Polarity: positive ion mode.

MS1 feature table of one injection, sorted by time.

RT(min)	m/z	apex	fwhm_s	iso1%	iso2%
3.92	207.066	8.7e1	6	-	-
3.93	291.174	9.1e1	3	-	-
3.93	785.177	3.3e1	3	-	-
3.94	186.971	1.3e2	12	-	-
3.94	838.389	3.4e1	2	-	-
3.95	176.968	8.8e1	3	-	-
3.95	440.110	7.7e1	3	-	-
3.95	489.128	7.3e1	3	-	-
3.95	189.128	5.1e1	3	-	-
3.95	236.990	4.5e1	3	-	-
3.97	112.016	4.1e1	10	-	-
3.97	114.959	5.0e1	12	-	-
3.97	142.991	4.4e1	13	-	-
3.98	178.992	6.6e1	14	-	-
3.98	135.973	3.2e1	5	-	-
3.99	140.954	9.7e1	7	-	-
3.99	100.958	3.3e1	16	-	-
4.00	182.963	6.2e1	18	-	-
4.00	119.959	3.4e1	15	-	-
4.01	141.984	3.2e1	3	-	-
4.03	140.953	8.5e1	20	-	-
4.03	125.966	6.3e1	16	-	-
4.04	380.841	3.3e1	6	-	-
4.04	281.049	2.9e1	5	-	-
4.05	757.218	4.4e1	5	-	-
4.06	149.024	3.5e1	27	-	-
4.07	147.936	6.5e1	14	-	-
4.09	169.041	9.8e1	4	16	-
4.09	281.020	8.8e1	3	-	-
4.09	334.070	6.3e1	3	-	-
4.09	175.026	4.7e1	2	-	-
4.09	207.065	4.5e1	2	-	-
4.10	320.025	4.4e1	4	-	-
4.10	170.039	4.2e1	3	-	-
4.11	200.092	6.2e1	3	-	-
4.11	156.988	6.0e1	5	-	-
4.12	138.980	1.3e2	90	-	-
4.13	338.999	1.2e2	3	-	-
4.13	194.054	9.1e1	4	-	-
4.13	382.025	9.0e1	4	-	-
4.13	297.082	4.4e1	15	-	-
4.13	664.149	3.5e1	2	-	-
4.14	326.061	8.0e1	3	-	-
4.14	709.061	7.1e1	2	-	-
4.14	421.009	5.1e1	3	-	-
4.14	424.013	1.1e2	4	-	-
4.14	164.020	1.1e2	3	-	-
4.14	211.061	7.9e1	3	-	-
4.14	105.037	5.5e1	4	-	-
4.14	340.994	4.7e1	5	-	-
4.14	161.021	4.2e1	4	-	-
4.16	114.960	5.7e1	22	-	-
4.16	233.967	3.8e1	4	-	-
4.19	160.075	3.6e1	3	-	-
4.20	322.988	5.8e1	5	-	-
4.20	627.098	3.5e1	4	-	-
4.21	340.160	1.3e2	3	-	-
4.21	231.048	1.3e2	3	-	-
4.21	127.040	1.0e2	3	-	-
4.21	304.981	9.7e1	3	-	-
4.21	418.059	9.2e1	4	-	-
4.21	377.052	9.1e1	4	-	-
4.21	973.213	8.2e1	3	-	-
4.21	417.071	7.2e1	4	-	-
4.21	376.046	6.3e1	6	-	-
4.21	190.029	5.3e1	3	-	-
4.21	109.028	4.4e1	4	-	-
4.21	755.139	4.1e1	4	-	-
4.21	617.149	3.8e1	3	-	-
4.21	419.056	3.4e1	3	-	-
4.21	145.048	3.2e1	4	-	-
4.22	413.079	9.5e1	4	-	-
4.22	210.540	5.5e1	3	-	-
4.22	191.024	3.3e1	3	-	-
4.22	522.948	2.9e1	4	-	-
4.23	178.989	4.2e1	5	-	-
4.25	186.969	1.1e2	8	-	-
4.25	177.054	5.7e1	33	-	-
4.25	449.105	5.2e1	4	-	-
4.25	149.021	3.3e1	4	-	-
4.26	137.965	6.8e1	36	-	-
4.26	147.933	6.1e1	6	-	-
4.26	186.954	5.4e1	6	-	-
4.26	116.965	3.3e1	3	-	-
4.27	142.989	5.2e1	9	-	-
4.28	140.992	1.2e2	16	-	-
4.28	267.896	2.9e1	6	-	-
4.29	443.298	1.2e2	3	-	-
4.30	147.936	8.1e1	23	-	-
4.30	741.238	5.0e1	7	-	-
4.30	149.024	3.5e1	32	-	-
4.30	101.009	6.6e1	88	-	-
4.31	112.014	4.7e1	8	-	-
4.32	133.975	5.2e1	35	-	-
4.32	178.989	5.1e1	7	-	-
4.36	140.990	1.0e2	4	-	-
4.36	125.966	6.3e1	36	-	-
4.36	100.961	3.5e1	6	-	-
4.36	101.966	8.6e1	57	-	-
4.40	385.846	3.5e1	6	-	-
4.41	178.085	5.4e1	4	-	-
4.41	405.126	3.3e1	3	-	-
4.41	223.108	1.3e2	4	-	-
4.41	233.090	1.1e2	4	-	-
4.42	333.085	6.4e1	4	-	-
4.42	382.845	3.3e1	6	-	-
4.43	384.841	4.5e1	12	-	-
4.44	128.950	5.1e1	3	-	-
4.46	140.952	8.9e1	19	-	-
4.46	128.953	4.8e1	9	-	-
4.47	535.000	1.0e2	3	28	-
4.47	142.990	4.7e1	6	-	-
4.47	741.216	3.1e1	4	-	-
4.48	140.995	8.4e1	6	-	-
4.49	225.147	8.7e1	3	-	-
4.49	189.128	5.9e1	3	-	-
4.51	181.120	5.4e1	4	-	-
4.51	178.992	4.7e1	18	-	-
4.51	297.080	3.4e1	4	-	-
4.52	108.963	3.2e1	28	-	-
4.54	528.061	1.1e2	3	-	-
4.54	681.095	1.0e2	3	52	-
4.54	717.144	9.3e1	3	-	-
4.54	342.211	8.4e1	2	-	-
4.54	707.061	4.3e1	3	-	-
4.54	680.119	3.3e1	3	-	-
4.54	529.055	3.2e1	3	-	-
4.54	719.139	3.2e1	3	-	-
4.54	709.060	3.2e1	2	-	-
4.54	191.052	3.1e1	3	-	-
4.55	363.143	1.1e2	4	-	-
4.55	694.128	8.4e1	3	-	-
4.55	674.110	7.7e1	4	-	-
4.55	573.083	7.6e1	4	-	-
4.55	287.054	5.8e1	3	-	-
4.55	921.149	3.7e1	3	-	-
4.55	960.270	3.3e1	2	-	-
4.55	548.067	3.1e1	4	-	-
4.56	601.160	5.2e1	4	-	-
4.56	534.054	3.5e1	3	-	-
4.58	116.965	3.9e1	4	-	-
4.59	520.191	5.1e1	4	-	-
4.61	130.969	3.3e1	9	-	-
4.62	128.951	5.0e1	19	-	-
4.63	219.103	1.1e2	3	-	-
4.63	625.135	3.1e1	3	-	-
4.64	139.988	7.4e1	16	-	-
4.64	593.075	3.0e1	3	-	-
4.65	186.980	8.5e1	3	-	-
4.65	116.968	3.0e1	8	-	-
4.66	142.990	5.0e1	14	-	-
4.66	322.990	4.5e1	4	-	-
4.66	124.961	2.9e1	20	-	-
4.69	149.933	6.3e1	24	-	-
4.69	130.065	3.6e1	5	-	-
4.69	100.957	2.9e1	4	-	-
4.70	119.959	4.0e1	7	-	-
4.71	305.971	7.6e1	4	-	-
4.72	350.989	3.8e1	3	-	-
4.73	343.119	3.3e1	4	-	-
4.73	149.023	3.1e1	6	-	-
4.74	325.105	6.8e1	6	-	-
4.74	471.128	5.7e1	4	-	-
4.74	458.116	3.7e1	3	-	-
4.74	337.098	3.7e1	4	-	-
4.74	336.083	3.4e1	5	-	-
4.74	563.070	1.2e2	4	-	-
4.74	177.055	8.1e1	12	-	-
4.74	489.137	6.5e1	7	-	-
4.74	373.123	6.2e1	3	-	-
4.75	140.953	9.2e1	10	-	-
4.75	178.990	4.6e1	7	-	-
4.76	281.054	3.0e1	6	-	-
4.79	133.976	4.6e1	13	-	-
4.80	541.183	4.4e1	5	-	-
4.81	759.157	9.5e1	5	-	-
4.81	471.124	6.8e1	2	-	-
4.81	529.132	4.2e1	2	-	-
4.82	465.052	1.2e2	3	-	-
4.82	715.029	1.2e2	3	52	-
4.82	439.036	1.2e2	7	-	-
4.82	426.159	8.9e1	3	-	-
4.82	477.035	8.2e1	8	-	-
4.82	415.972	8.1e1	4	-	-
4.82	907.108	5.4e1	4	-	-
4.82	442.023	5.2e1	7	-	-
4.82	1543.142	4.7e1	3	-	-
4.82	335.062	4.7e1	4	-	-
4.82	417.974	3.7e1	4	-	-
4.82	187.984	3.4e1	4	-	-
4.83	1145.214	1.1e2	4	-	-
4.83	1059.173	1.0e2	3	66	-
4.83	1201.092	9.1e1	3	-	-
4.83	327.070	8.7e1	3	-	-
4.83	1063.134	8.2e1	3	55	-
4.83	700.141	7.5e1	4	-	-
4.83	380.041	6.8e1	5	-	-
4.83	1089.159	6.7e1	3	-	-
4.83	531.118	6.5e1	4	-	-
4.83	744.096	6.2e1	2	-	-
4.83	1106.168	6.2e1	4	-	-
4.83	862.000	6.2e1	3	-	-
4.83	1021.246	5.3e1	2	-	-
4.83	770.093	5.1e1	4	-	-
4.83	365.057	4.6e1	5	-	-
4.83	600.042	4.5e1	3	-	-
4.83	559.096	4.2e1	3	-	-
4.83	1472.176	3.7e1	3	-	-
4.83	1161.063	3.4e1	4	-	-
4.84	1061.138	1.2e2	3	-	-
4.84	719.118	1.2e2	4	42	-
4.84	605.059	1.2e2	3	35	-
4.84	698.191	1.2e2	4	-	-
4.84	1473.167	1.0e2	4	75	89
4.84	696.147	9.8e1	3	-	-
4.84	1133.082	9.7e1	3	-	-
4.84	619.071	9.0e1	3	48	-
4.84	547.141	8.9e1	2	-	-
4.84	687.169	8.9e1	3	-	-
4.84	664.123	7.9e1	2	-	-
4.84	1205.051	7.6e1	4	-	-
4.84	347.092	7.4e1	2	-	-
4.84	305.026	7.2e1	2	-	-
4.84	223.062	7.0e1	4	-	-
4.84	415.012	6.5e1	5	-	-
4.84	1203.065	6.3e1	4	92	-
4.84	1107.157	5.7e1	3	-	-
4.84	1049.192	5.2e1	3	-	-
4.84	369.098	5.2e1	2	-	-
4.84	753.075	5.2e1	4	-	-
4.84	147.045	5.1e1	7	-	-
4.84	1130.088	5.1e1	3	-	-
4.84	524.028	4.6e1	4	-	-
4.84	785.068	4.6e1	3	-	-
4.84	443.017	4.3e1	6	-	-
4.84	602.062	4.3e1	4	-	-
4.84	227.079	3.9e1	3	-	-
4.84	239.057	3.4e1	3	-	-
4.84	359.113	3.3e1	3	-	-
4.84	768.087	3.1e1	3	-	-
4.84	499.076	2.9e1	3	-	-
4.85	655.214	1.2e2	2	-	-
4.85	707.120	8.8e1	3	-	-
4.85	149.933	6.9e1	40	-	-
4.85	147.934	6.5e1	13	-	-
4.85	750.096	5.2e1	5	-	-
4.85	177.051	4.8e1	8	-	-
4.85	996.028	4.7e1	3	-	-
4.85	1105.123	3.8e1	4	-	-
4.85	478.046	3.3e1	5	-	-
4.85	194.058	3.0e1	3	-	-
4.85	392.040	1.1e2	6	-	-
4.85	766.102	1.1e2	4	72	-
4.85	354.018	9.3e1	3	-	-
4.85	996.999	4.0e1	7	-	-
4.85	296.048	3.6e1	5	-	-
4.85	372.124	3.2e1	4	-	-
4.86	369.016	5.9e1	4	-	-
4.86	367.006	3.0e1	6	-	-
4.87	763.163	1.2e2	3	-	-
4.87	441.028	5.7e1	6	-	-
4.87	761.175	5.2e1	4	-	-
4.87	658.916	3.3e1	4	-	-
4.88	229.973	4.3e1	6	-	-
4.88	187.983	4.1e1	8	-	-
4.88	128.951	3.8e1	3	-	-
4.90	372.129	7.2e1	5	-	-
4.90	733.089	1.2e2	3	-	-
4.90	793.012	1.1e2	4	-	-
4.90	323.067	8.0e1	3	-	-
4.90	795.009	7.8e1	4	-	-
4.90	809.052	7.2e1	4	-	-
4.90	808.064	6.0e1	3	-	-
4.90	524.020	4.8e1	5	-	-
4.90	486.973	4.6e1	5	-	-
4.91	862.963	1.3e2	4	77	-
4.91	364.073	1.1e2	3	-	-
4.91	208.398	9.8e1	2	-	-
4.91	773.062	9.1e1	4	-	-
4.91	1132.090	7.9e1	4	-	-
4.91	933.188	7.6e1	4	-	-
4.91	532.034	6.8e1	4	-	-
4.91	791.018	6.8e1	3	-	-
4.91	775.062	6.7e1	4	-	-
4.91	347.093	6.5e1	3	-	-
4.91	465.965	6.0e1	3	-	-
4.91	806.054	5.8e1	6	-	-
4.91	753.059	5.7e1	3	51	-
4.91	1061.127	5.7e1	3	-	-
4.91	547.142	5.5e1	2	-	-
4.91	785.070	5.5e1	4	-	-
4.91	297.083	5.3e1	8	-	-
4.91	787.070	5.1e1	2	-	-
4.91	584.970	5.0e1	5	-	-
4.91	1136.086	4.9e1	4	83	-
4.91	464.969	4.4e1	4	-	-
4.91	486.978	4.2e1	9	-	-
4.91	229.977	3.7e1	5	-	-
4.91	357.069	3.7e1	3	-	-
4.91	393.015	3.1e1	3	-	-
4.91	868.964	2.9e1	4	-	-
4.92	431.027	1.2e2	5	31	-
4.92	749.091	9.0e1	4	-	-
4.92	858.966	6.4e1	3	81	-
4.92	467.968	5.3e1	3	-	-
4.92	692.200	5.2e1	2	-	-
4.92	390.006	4.9e1	7	-	-
4.92	797.024	3.8e1	3	-	-
4.92	421.994	3.5e1	5	-	-
4.93	571.023	9.8e1	3	-	-
4.93	751.070	7.7e1	3	-	-
4.93	462.971	4.3e1	6	-	-
4.94	572.031	1.1e2	3	44	-
4.94	746.115	9.1e1	3	-	-
4.94	137.992	5.0e1	3	-	-
4.95	119.053	9.9e1	4	-	-
4.95	161.955	8.7e1	4	-	-
4.95	205.990	7.7e1	3	-	-
4.95	200.016	5.5e1	4	-	-
4.95	235.968	5.1e1	3	-	-
4.95	191.081	4.9e1	3	-	-
4.95	146.998	3.4e1	3	-	-
4.96	281.956	7.7e1	3	-	-
4.96	209.153	2.9e1	4	-	-
4.97	903.163	4.6e1	4	-	-
4.97	128.954	4.3e1	15	-	-
4.97	637.298	2.9e1	3	-	-
4.98	119.959	3.1e1	7	-	-
4.99	114.957	4.7e1	6	-	-
4.99	539.232	4.1e1	7	-	-
4.99	130.970	3.2e1	9	-	-
5.00	341.138	1.2e2	4	-	-
5.00	158.964	1.1e2	3	-	-
5.01	125.967	6.1e1	7	-	-
5.01	182.963	5.9e1	10	-	-
5.01	469.143	5.4e1	3	-	-
5.01	500.176	4.3e1	3	-	-
5.01	158.962	1.2e2	32	-	-
5.01	186.971	9.0e1	4	-	-
5.02	355.116	9.7e1	5	-	-
5.05	149.023	3.9e1	6	-	-
5.06	114.960	4.7e1	9	-	-
5.07	140.993	8.3e1	10	-	-
5.07	615.127	7.3e1	3	-	-
5.07	408.990	7.2e1	4	-	-
5.07	474.039	5.9e1	3	-	-
5.07	559.196	4.4e1	5	-	-
5.07	297.083	3.7e1	8	-	-
5.07	119.962	3.3e1	6	-	-
5.07	541.193	3.1e1	2	-	-
5.07	223.133	3.0e1	4	-	-
5.07	617.128	2.9e1	5	-	-
5.09	112.015	8.9e1	8	-	-
5.09	125.965	7.4e1	16	-	-
5.10	350.116	8.3e1	4	-	-
5.10	423.199	3.5e1	4	-	-
5.11	160.040	4.4e1	3	-	-
5.14	141.959	9.3e1	24	-	-
5.14	177.057	3.9e1	4	-	-
5.16	147.934	8.4e1	35	-	-
5.16	135.971	2.9e1	13	-	-
5.17	128.954	5.1e1	7	-	-
5.17	177.055	5.0e1	23	-	-
5.17	297.081	3.8e1	5	-	-
5.17	100.958	3.5e1	5	-	-
5.18	186.971	1.0e2	8	-	-
5.18	231.974	3.9e1	3	-	-
5.18	105.034	3.5e1	3	-	-
5.18	292.011	5.0e1	2	-	-
5.19	140.995	8.4e1	20	-	-
5.19	178.993	4.7e1	9	-	-
5.19	382.838	2.9e1	8	-	-
5.20	182.963	5.7e1	11	-	-
5.22	280.011	3.2e1	4	-	-
5.23	536.022	1.0e2	4	-	-
5.23	204.088	1.0e2	4	-	-
5.23	140.954	9.2e1	5	-	-
5.23	278.016	7.6e1	3	-	-
5.23	437.058	7.4e1	3	-	-
5.23	124.111	5.4e1	2	-	-
5.23	523.038	5.2e1	3	-	-
5.23	281.047	3.1e1	5	-	-
5.23	294.012	2.9e1	5	-	-
5.23	747.322	1.1e2	4	47	19
5.23	442.065	8.5e1	4	-	-
5.23	559.030	3.0e1	3	-	-
5.24	149.023	3.6e1	11	-	-
5.25	537.110	9.9e1	7	-	-
5.25	487.125	9.7e1	5	-	-
5.25	335.064	7.3e1	4	-	-
5.25	593.079	3.7e1	3	-	-
5.26	799.308	7.6e1	4	62	-
5.26	335.059	7.0e1	6	-	-
5.26	784.321	4.7e1	4	-	-
5.26	501.127	3.4e1	5	-	-
5.26	317.045	3.3e1	2	-	-
5.27	783.309	1.1e2	3	-	-
5.28	191.142	4.2e1	3	-	-
5.29	427.052	5.3e1	3	-	-
5.29	463.177	3.0e1	5	-	-
